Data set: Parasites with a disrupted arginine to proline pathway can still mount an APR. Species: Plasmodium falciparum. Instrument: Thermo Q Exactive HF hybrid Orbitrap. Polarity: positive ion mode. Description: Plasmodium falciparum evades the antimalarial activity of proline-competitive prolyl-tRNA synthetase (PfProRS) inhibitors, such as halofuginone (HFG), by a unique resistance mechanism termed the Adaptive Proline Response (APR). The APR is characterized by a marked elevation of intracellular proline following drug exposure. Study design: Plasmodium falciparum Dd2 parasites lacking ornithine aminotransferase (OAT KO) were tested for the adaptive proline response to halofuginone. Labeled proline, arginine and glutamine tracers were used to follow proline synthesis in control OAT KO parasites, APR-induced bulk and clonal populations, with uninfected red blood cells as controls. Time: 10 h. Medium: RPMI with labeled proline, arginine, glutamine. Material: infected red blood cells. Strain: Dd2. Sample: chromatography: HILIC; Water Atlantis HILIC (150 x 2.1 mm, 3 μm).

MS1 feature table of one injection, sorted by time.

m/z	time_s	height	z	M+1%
182.985	937	1.1e6	-	-
141.000	938	1.2e6	-	-
74.096	938	8.6e5	-	-
74.096	939	9.2e5	-	-
167.013	939	5.0e5	-	-
197.173	939	4.7e5	-	-
216.085	939	2.1e6	-	-
141.959	939	1.4e6	-	-
118.086	939	1.1e6	-	-
118.065	939	7.0e5	-	-
84.960	940	5.9e5	-	-
182.985	941	1.0e6	-	-
74.096	941	8.0e5	-	-
163.133	941	6.7e5	-	-
100.076	941	3.7e6	-	-
141.959	941	1.5e6	-	-
118.086	941	1.1e6	-	-
100.076	942	3.7e6	-	-
125.986	942	1.5e6	-	-
182.985	942	1.1e6	-	-
130.159	942	8.6e5	-	-
144.982	942	4.3e5	-	-
118.065	942	7.9e5	-	-
167.013	942	5.1e5	-	-
196.170	942	4.1e6	-	-
74.096	943	9.6e5	-	-
199.189	943	7.9e5	-	-
216.085	943	2.0e6	-	-
141.959	943	1.6e6	-	-
118.086	943	1.3e6	-	-
100.076	943	3.7e6	-	-
163.133	943	6.8e5	-	-
84.960	944	5.9e5	-	-
144.982	944	4.8e5	-	-
125.986	945	1.4e6	-	-
130.159	945	7.8e5	-	-
100.076	945	3.8e6	-	-
141.959	945	1.4e6	-	-
141.000	945	1.1e6	-	-
77.038	945	4.1e5	1	6
100.076	946	3.5e6	-	-
118.065	946	7.6e5	-	-
144.982	946	4.3e5	-	-
125.986	946	1.5e6	-	-
182.985	946	1.1e6	-	-
130.159	946	8.0e5	-	-
100.076	947	3.7e6	-	-
172.133	947	1.0e6	-	-
118.086	947	1.2e6	-	-
199.189	948	7.7e5	1	7
144.982	948	4.3e5	-	-
141.958	948	1.5e6	-	-
130.159	948	8.3e5	-	-
141.958	949	1.4e6	-	-
100.076	949	3.7e6	-	-
84.960	949	5.6e5	-	-
163.133	950	6.4e5	-	-
197.173	950	4.8e5	-	-
144.982	950	5.1e5	-	-
216.085	951	2.3e6	-	-
214.093	951	5.4e5	-	-
141.958	951	1.4e6	-	-
118.086	951	1.2e6	-	-
199.188	951	7.1e5	-	-
167.013	951	5.1e5	-	-
74.096	951	8.7e5	-	-
130.159	951	8.2e5	-	-
141.000	952	1.1e6	-	-
144.982	952	4.2e5	-	-
158.027	952	3.9e6	-	-
231.116	952	1.5e6	-	-
167.013	953	5.1e5	-	-
194.154	953	4.5e5	-	-
141.958	953	1.5e6	-	-
144.982	954	4.4e5	-	-
130.159	954	8.1e5	-	-
196.170	955	4.0e6	-	-
279.093	955	1.7e6	-	-
125.986	955	1.5e6	-	-
144.982	955	4.4e5	-	-
118.086	955	1.2e6	-	-
172.133	955	9.5e5	-	-
118.065	955	8.2e5	-	-
100.075	955	3.7e6	-	-
196.170	956	3.9e6	-	-
216.085	956	2.3e6	-	-
215.089	956	4.0e5	-	-
199.189	957	7.6e5	-	-
125.986	957	1.4e6	-	-
118.086	958	1.2e6	-	-
172.133	958	9.5e5	-	-
124.087	958	4.0e5	-	-
130.159	958	8.9e5	-	-
74.096	958	8.7e5	-	-
163.133	958	7.1e5	-	-
216.085	958	1.9e6	-	-
172.133	959	9.2e5	-	-
118.065	959	7.4e5	-	-
163.133	959	6.8e5	-	-
